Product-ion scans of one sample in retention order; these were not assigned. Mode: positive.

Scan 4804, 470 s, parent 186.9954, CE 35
104.9920; 100

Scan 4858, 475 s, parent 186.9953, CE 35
50.7254; 3
104.9919; 100
178.2877; 6

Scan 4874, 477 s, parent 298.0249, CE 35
134.0184; 100

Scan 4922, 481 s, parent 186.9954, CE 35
54.9891; 5
61.9719; 6
104.9919; 100
111.8524; 5

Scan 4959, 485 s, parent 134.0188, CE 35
44.0493; 100
46.9543; 35
58.0649; 53
70.0901; 35
70.8913; 34
71.0866; 33
134.0184; 50

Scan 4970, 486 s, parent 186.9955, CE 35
49.8586; 2
50.7255; 3
52.7799; 2
61.5506; 3
76.2362; 3
82.0648; 5
104.9919; 100
110.6008; 3
117.3770; 3
153.2177; 2
157.4255; 3
178.2913; 6

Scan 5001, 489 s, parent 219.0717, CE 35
62.9814; 100
122.1328; 19
208.9177; 19
219.0711; 64

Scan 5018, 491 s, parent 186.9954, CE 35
45.7220; 10
47.4257; 8
53.1695; 10
55.6915; 9
66.5323; 9
80.3444; 9
81.4481; 8
85.0448; 9
99.2174; 9
102.7361; 9
104.9919; 100
105.5645; 8
121.6402; 10
147.3437; 10

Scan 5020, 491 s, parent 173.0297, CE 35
44.0493; 17
47.9227; 7
50.9610; 10
80.0623; 9
81.8710; 7
85.8813; 9
86.0598; 9
86.0961; 24
103.0846; 8
112.8624; 10
131.0851; 8
173.0293; 100

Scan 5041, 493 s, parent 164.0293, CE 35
62.9815; 100
120.0028; 17
164.0289; 6

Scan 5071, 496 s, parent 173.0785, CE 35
44.0493; 55
57.0595; 41
59.0806; 49
86.0961; 100
98.9841; 74
116.9520; 40
145.8695; 47
173.0788; 68

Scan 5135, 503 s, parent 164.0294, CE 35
45.0333; 6
62.9814; 100
120.0027; 14
123.0606; 4

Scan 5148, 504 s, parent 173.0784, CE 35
44.0493; 20
48.9576; 17
86.0960; 57
97.0555; 23
99.0644; 19
173.0780; 100

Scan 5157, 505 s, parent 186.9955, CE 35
45.6982; 9
50.7253; 8
61.0332; 7
64.1250; 7
71.6191; 7
73.7130; 8
75.5712; 9
76.5939; 8
84.0065; 8
103.3948; 7
104.9919; 100
125.7275; 8
178.2873; 12

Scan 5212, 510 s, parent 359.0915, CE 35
173.0294; 5
191.0401; 100

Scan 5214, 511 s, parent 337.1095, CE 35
173.0296; 5
191.0401; 100

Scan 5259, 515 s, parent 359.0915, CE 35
173.0294; 4
191.0401; 100

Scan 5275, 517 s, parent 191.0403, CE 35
44.0493; 29
49.0271; 26
62.9815; 89
70.0786; 30
142.1765; 25
145.1016; 29
148.1118; 39
191.0396; 100

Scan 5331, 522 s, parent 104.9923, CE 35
44.0494; 42
45.0333; 51
58.0648; 100
60.0805; 95
64.0155; 28
77.0383; 38
95.0491; 33
99.0128; 35

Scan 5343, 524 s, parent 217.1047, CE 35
61.9930; 9
62.9815; 11
70.0650; 24
84.0806; 14
188.1054; 11
217.1040; 100

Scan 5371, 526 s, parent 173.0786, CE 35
59.9148; 36
70.0649; 33
86.0961; 100
98.9840; 41
102.8751; 32
164.0938; 37
173.0777; 71

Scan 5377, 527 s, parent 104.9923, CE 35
44.0494; 85
45.0333; 58
58.0648; 100
60.0807; 73
64.0156; 72
95.0488; 77

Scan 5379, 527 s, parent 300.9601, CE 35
89.0594; 57
93.0441; 44
177.0241; 100
194.8344; 55
204.8210; 44
205.1772; 44
287.0703; 47
299.3295; 47

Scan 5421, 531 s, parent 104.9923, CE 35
44.0494; 68
45.0334; 64
50.0460; 33
51.0467; 33
52.9805; 30
58.0648; 100
60.0806; 80
64.0155; 47
95.0489; 65

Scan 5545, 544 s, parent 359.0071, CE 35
52.9985; 55
56.9816; 54
105.0331; 80
115.0752; 78
132.0648; 68
133.0686; 60
145.0684; 59
149.0638; 54
160.0601; 100
161.0632; 78
166.9896; 54
192.8531; 59
288.9766; 69
347.0753; 84

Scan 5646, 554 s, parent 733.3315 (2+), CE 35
120.0803; 12
175.1185; 11
185.0552; 15
187.0709; 13
242.0766; 13
445.2510; 27
574.2936; 22
645.3307; 50
646.3334; 11
724.3255; 13
733.3305; 100
758.4146; 28
905.4821; 20
1077.5308; 18

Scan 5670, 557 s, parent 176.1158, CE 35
43.0290; 2
60.0554; 38
61.0523; 8
61.0587; 6
70.0648; 78
71.0682; 100
72.0805; 3
73.0839; 4
116.0703; 4
117.0735; 8
131.1005; 2

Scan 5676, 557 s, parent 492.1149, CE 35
84.0804; 26
129.1019; 3
130.0858; 52
147.1124; 100

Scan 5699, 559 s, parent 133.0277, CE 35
70.0649; 100
116.0702; 8

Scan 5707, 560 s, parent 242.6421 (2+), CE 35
58.0649; 13
84.0804; 26
88.0389; 17
100.9564; 32
115.9799; 10
118.9669; 62
133.9904; 10
136.9537; 17
154.9642; 18
159.9696; 100
177.9802; 56
185.1279; 17
240.1700; 13
242.6417; 34

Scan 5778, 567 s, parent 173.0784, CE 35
48.0240; 23
49.9881; 21
70.0649; 57
86.0962; 25
114.1158; 23
169.7910; 23
173.0781; 100

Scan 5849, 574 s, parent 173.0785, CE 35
44.0494; 46
54.9988; 26
69.0694; 28
72.9482; 23
84.0441; 46
86.0964; 38
97.0175; 23
111.1350; 24
173.0779; 100

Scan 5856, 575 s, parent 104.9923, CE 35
44.0493; 100
53.0572; 55
58.0650; 92
60.0806; 54
62.9664; 49
64.0155; 79
70.9355; 56
75.9114; 46
77.0383; 48
95.0487; 95

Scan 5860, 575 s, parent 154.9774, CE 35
43.0178; 43
67.0539; 47
70.9471; 32
72.9369; 100
81.0445; 55
83.0602; 64
110.0710; 75

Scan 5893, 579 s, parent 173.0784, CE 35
42.3673; 15
42.6302; 16
48.8153; 16
55.3360; 13
56.3585; 14
57.1002; 14
68.6319; 14
71.1075; 14
82.2735; 15
86.0960; 29
117.1967; 16
153.3481; 14
173.0780; 100

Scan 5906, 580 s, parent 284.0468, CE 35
63.9734; 43
73.0283; 100
82.8880; 43
89.0595; 89
101.0086; 52
133.0856; 59
164.9366; 44
216.9944; 47
257.8164; 50
261.0302; 64

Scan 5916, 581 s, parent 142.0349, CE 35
46.8903; 47
49.0603; 38
50.7254; 100
51.5476; 48
55.0014; 40
66.3649; 39
88.8840; 42
122.7982; 49

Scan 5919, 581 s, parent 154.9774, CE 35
41.0384; 82
67.0539; 100
97.8985; 64
121.8546; 58

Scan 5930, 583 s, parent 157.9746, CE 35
49.0537; 25
58.0648; 100
70.0648; 35
95.0850; 26
98.9750; 43
111.0747; 26

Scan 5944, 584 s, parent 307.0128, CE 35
101.0083; 19
119.0188; 14
140.9882; 3
158.9988; 12
177.0094; 23
182.9987; 4
201.0093; 16
217.0407; 3
219.0199; 29
225.0092; 7
243.0200; 69
261.0305; 100
266.0361; 4
284.0464; 6

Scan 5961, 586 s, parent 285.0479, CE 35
115.0355; 72
176.1293; 70
207.8582; 57
262.0309; 100

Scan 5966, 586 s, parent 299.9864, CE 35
65.9540; 33
73.0221; 31
80.9327; 33
89.0594; 53
98.9750; 100
102.1271; 29
230.8873; 39
247.7920; 29
256.0478; 31
270.1168; 32

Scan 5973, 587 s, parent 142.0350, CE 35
42.0961; 64
44.2685; 82
45.2586; 66
45.6161; 68
51.1062; 60
55.0714; 63
60.5703; 60
61.1306; 62
63.5350; 67
75.1541; 81
98.7118; 74
105.5233; 66
115.7538; 69
121.0163; 100

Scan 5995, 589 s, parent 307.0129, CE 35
101.0083; 16
119.0188; 16
140.9881; 4
158.9988; 9
177.0095; 20
182.9990; 3
201.0093; 15
217.0407; 4
219.0200; 30
225.0093; 5
243.0199; 58
261.0305; 100
266.0359; 3
284.0461; 5

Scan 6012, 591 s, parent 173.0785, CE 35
40.0863; 23
42.3788; 22
48.1971; 21
50.7258; 28
53.0950; 23
77.2089; 22
86.0963; 45
100.8523; 21
108.2817; 20
173.0778; 100

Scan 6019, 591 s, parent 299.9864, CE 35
69.0714; 47
89.0595; 100
98.9749; 100
269.7217; 47

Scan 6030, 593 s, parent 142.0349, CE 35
44.0494; 88
44.9780; 74
61.9277; 98
116.0463; 100

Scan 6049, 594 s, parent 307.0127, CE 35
82.9975; 3
101.0080; 18
119.0186; 16
140.9879; 3
158.9984; 11
177.0091; 20
201.0090; 12
217.0405; 4
219.0196; 28
225.0091; 7
243.0196; 66
261.0301; 100
266.0359; 4
284.0462; 5

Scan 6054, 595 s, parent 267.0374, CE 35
45.0333; 3
82.9975; 4
101.0080; 29
119.0186; 28
142.9838; 4
160.9942; 8
165.8188; 2
179.0049; 21
184.9944; 2
203.0047; 24
221.0155; 100
226.0207; 3
239.0266; 3
244.0314; 12

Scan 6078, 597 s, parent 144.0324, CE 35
54.9695; 89
85.0754; 100
101.1081; 94
122.8431; 91

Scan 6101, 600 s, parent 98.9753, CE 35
42.0337; 32
43.0177; 63
52.9435; 30
55.0175; 35
55.0540; 40
56.9645; 100
70.0124; 30
71.9368; 26
81.0446; 31
82.0651; 37

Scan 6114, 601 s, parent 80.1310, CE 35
44.0462; 34
60.0743; 26
62.0884; 100

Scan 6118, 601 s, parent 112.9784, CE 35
41.0385; 46
44.0494; 100
45.9325; 39
69.0333; 65
71.9515; 81
96.0441; 52

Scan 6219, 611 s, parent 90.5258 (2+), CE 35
40.0955; 7
44.0493; 100
44.2537; 6
64.4704; 6
72.0806; 9
105.1843; 6
143.6745; 6
149.5963; 8
149.6081; 12
149.6207; 11
149.6327; 7
149.6420; 7
149.6556; 6
181.2209; 6

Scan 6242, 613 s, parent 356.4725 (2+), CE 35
98.9750; 98
116.9855; 31
134.9960; 6
232.9261; 5
250.9367; 7
256.9640; 34
273.9393; 6
274.9367; 50
274.9744; 33
291.9500; 8
292.9475; 100
292.9854; 6
310.9579; 19
315.9633; 6

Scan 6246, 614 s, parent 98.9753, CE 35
43.0177; 19
55.0541; 9
56.9645; 100
98.9751; 13

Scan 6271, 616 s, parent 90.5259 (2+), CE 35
42.6917; 6
44.0493; 100
50.7256; 9
51.0779; 4
61.8556; 5
72.0806; 11
98.3223; 5
121.4699; 5
146.7630; 5
178.2922; 16

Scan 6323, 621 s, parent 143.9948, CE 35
42.0555; 39
56.9644; 59
60.9575; 100
64.0278; 42
70.0648; 61
81.0696; 88
120.9779; 53

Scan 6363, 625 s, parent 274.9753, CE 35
57.0696; 50
78.0256; 27
94.1133; 30
98.9750; 100
106.0859; 33
111.0340; 27
116.9855; 68
165.1911; 28
178.1124; 33
215.2601; 26
227.1199; 27
250.0722; 31

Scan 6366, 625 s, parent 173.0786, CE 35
43.0176; 21
44.0132; 19
47.9473; 19
51.0407; 19
55.0540; 30
86.0962; 33
173.0779; 100

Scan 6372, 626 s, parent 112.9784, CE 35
41.0384; 73
42.0337; 69
43.0178; 52
44.0494; 80
51.0411; 39
67.0539; 41
71.9516; 100
73.9875; 38
83.9981; 43

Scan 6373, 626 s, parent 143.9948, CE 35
41.0111; 37
42.9314; 41
43.0177; 42
52.9324; 62
60.9575; 100
70.0648; 55
81.0060; 42
81.0694; 64

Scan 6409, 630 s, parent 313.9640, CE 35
86.0740; 10
98.9750; 100
116.9855; 38
176.0670; 12
181.8166; 10
183.0417; 12
223.2224; 12

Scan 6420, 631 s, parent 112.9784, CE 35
41.0384; 45
42.0337; 52
43.0177; 42
44.0493; 100
68.0494; 34
69.0332; 42
69.0445; 30
71.9516; 37

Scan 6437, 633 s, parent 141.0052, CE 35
42.7427; 52
42.8070; 42
44.2127; 46
45.7955; 45
48.6605; 44
52.9696; 47
56.9646; 100
69.6998; 46
82.6768; 50
86.3577; 49
101.8292; 42
134.2849; 50

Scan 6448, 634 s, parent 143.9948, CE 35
44.0493; 100
46.9532; 60
60.9574; 64
61.0334; 58
81.0495; 65
81.0696; 92
102.9679; 65

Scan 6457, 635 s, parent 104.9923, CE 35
45.0333; 35
49.9341; 34
51.0227; 56
58.0650; 83
60.0804; 44
77.0381; 45
95.0490; 100

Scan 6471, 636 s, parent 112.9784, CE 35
41.0385; 68
42.0337; 65
43.0177; 66
44.0493; 100
50.9450; 36
69.0446; 44
101.9440; 34

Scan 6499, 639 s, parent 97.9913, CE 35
42.0336; 49
56.0492; 27
56.9645; 100
70.0649; 32

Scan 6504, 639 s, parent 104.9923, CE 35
51.0228; 32
58.0649; 36
60.0805; 36
77.0383; 61
85.8673; 26
95.0487; 100

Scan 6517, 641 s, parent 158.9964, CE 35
49.0571; 31
55.0540; 45
58.0649; 48
70.0648; 50
72.0805; 53
88.0753; 36
93.9308; 29
98.9753; 35
131.1173; 100

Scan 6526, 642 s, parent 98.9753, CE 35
42.0337; 57
43.0177; 100
47.9416; 31
50.0303; 32
54.9389; 29
55.0541; 51
56.9645; 93
64.9944; 36
89.0425; 33

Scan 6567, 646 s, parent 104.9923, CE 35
44.0493; 41
45.0332; 31
51.0228; 33
58.0649; 72
60.0805; 30
77.0384; 43
95.0487; 100

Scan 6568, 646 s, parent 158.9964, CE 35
44.0493; 31
56.9646; 84
58.0649; 60
72.0805; 40
98.9751; 36
123.0543; 31
131.1176; 100
138.0031; 32

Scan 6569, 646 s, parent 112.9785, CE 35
41.0385; 33
42.0337; 54
44.0493; 100
68.0492; 32
71.9173; 25
71.9517; 31
95.0599; 48

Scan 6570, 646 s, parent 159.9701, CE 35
69.8309; 33
71.1127; 36
80.7232; 33
93.2412; 33
105.5527; 40
127.4886; 33
128.4685; 35
149.5335; 44
149.5962; 51
149.6062; 65
149.6151; 100
149.6246; 63
149.6342; 56
149.6424; 38

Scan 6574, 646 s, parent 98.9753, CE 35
42.0337; 45
43.0176; 100
50.9739; 32
50.9828; 32
56.9645; 93
58.0649; 41

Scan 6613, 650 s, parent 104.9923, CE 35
54.0691; 27
58.0650; 69
73.9832; 32
77.0384; 42
95.0487; 100

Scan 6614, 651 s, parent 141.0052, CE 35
42.0338; 67
43.0071; 61
43.0177; 65
56.9646; 100
67.0540; 74
84.9059; 50
91.1042; 49
93.0111; 54
95.0851; 73

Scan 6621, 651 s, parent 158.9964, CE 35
50.9840; 41
55.0541; 50
56.9646; 54
58.0649; 100
70.0649; 45
72.0805; 59
76.9327; 81
88.0753; 68
129.1129; 45
131.1175; 55
148.9466; 42

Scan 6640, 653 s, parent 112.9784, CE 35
41.0385; 49
42.0336; 34
43.0177; 33
44.0493; 100
48.0486; 32
51.9543; 34
69.0445; 65
70.0648; 36
76.0333; 35
95.0598; 43

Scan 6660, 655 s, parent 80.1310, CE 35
42.0416; 11
44.0462; 34
60.0743; 40
62.0884; 100

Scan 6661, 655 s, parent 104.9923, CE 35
52.9227; 33
58.0649; 56
60.0806; 36
73.9473; 33
77.0383; 51
79.0540; 39
95.0488; 100

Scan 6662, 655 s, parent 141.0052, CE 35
42.0337; 66
43.0177; 63
49.9500; 44
55.0175; 60
56.9646; 100
57.9346; 55
95.0852; 62
98.9751; 69
125.0727; 49

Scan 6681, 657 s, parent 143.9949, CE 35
55.0539; 89
60.9575; 73
81.0696; 100
102.9678; 99
126.0536; 80

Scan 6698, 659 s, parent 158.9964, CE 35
47.0015; 35
55.0541; 42
56.9645; 80
58.0650; 49
61.9666; 40
72.0440; 34
72.0805; 78
76.9324; 49
98.9749; 34
131.1174; 100

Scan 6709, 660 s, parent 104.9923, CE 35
44.0493; 27
44.0579; 27
45.0333; 41
51.0226; 32
58.0649; 61
60.0806; 58
63.0464; 26
77.0384; 47
79.0540; 33
82.0574; 26
95.0488; 100
96.1319; 31

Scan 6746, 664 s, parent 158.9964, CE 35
52.0010; 33
56.9646; 43
58.0649; 100
64.9771; 36
67.0541; 32
68.0067; 30
70.0648; 53
72.0806; 62
76.9326; 52
81.0811; 29
98.9751; 43
125.0116; 28
131.1175; 89
143.9046; 29

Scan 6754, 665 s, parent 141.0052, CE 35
42.0337; 78
50.0215; 44
56.9646; 100
95.9129; 45

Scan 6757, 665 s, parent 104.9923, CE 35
58.0650; 35
60.0806; 45
77.0383; 59
95.0488; 100

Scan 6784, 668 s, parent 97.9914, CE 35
56.0493; 42
56.9645; 100
56.9660; 32
70.0649; 44

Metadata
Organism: Homo sapiens
Instrument: Thermo Orbitrap Fusion Lumos Tribrid
Study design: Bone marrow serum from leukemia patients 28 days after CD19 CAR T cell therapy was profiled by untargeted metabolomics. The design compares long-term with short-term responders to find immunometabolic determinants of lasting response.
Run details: time: day 28 after CAR T infusion; method: HILIC positive; clinical group: leukemia, short-term responder to CD19 CAR T therapy; treatment: CD19 CAR T cell therapy; material: bone marrow serum
Title: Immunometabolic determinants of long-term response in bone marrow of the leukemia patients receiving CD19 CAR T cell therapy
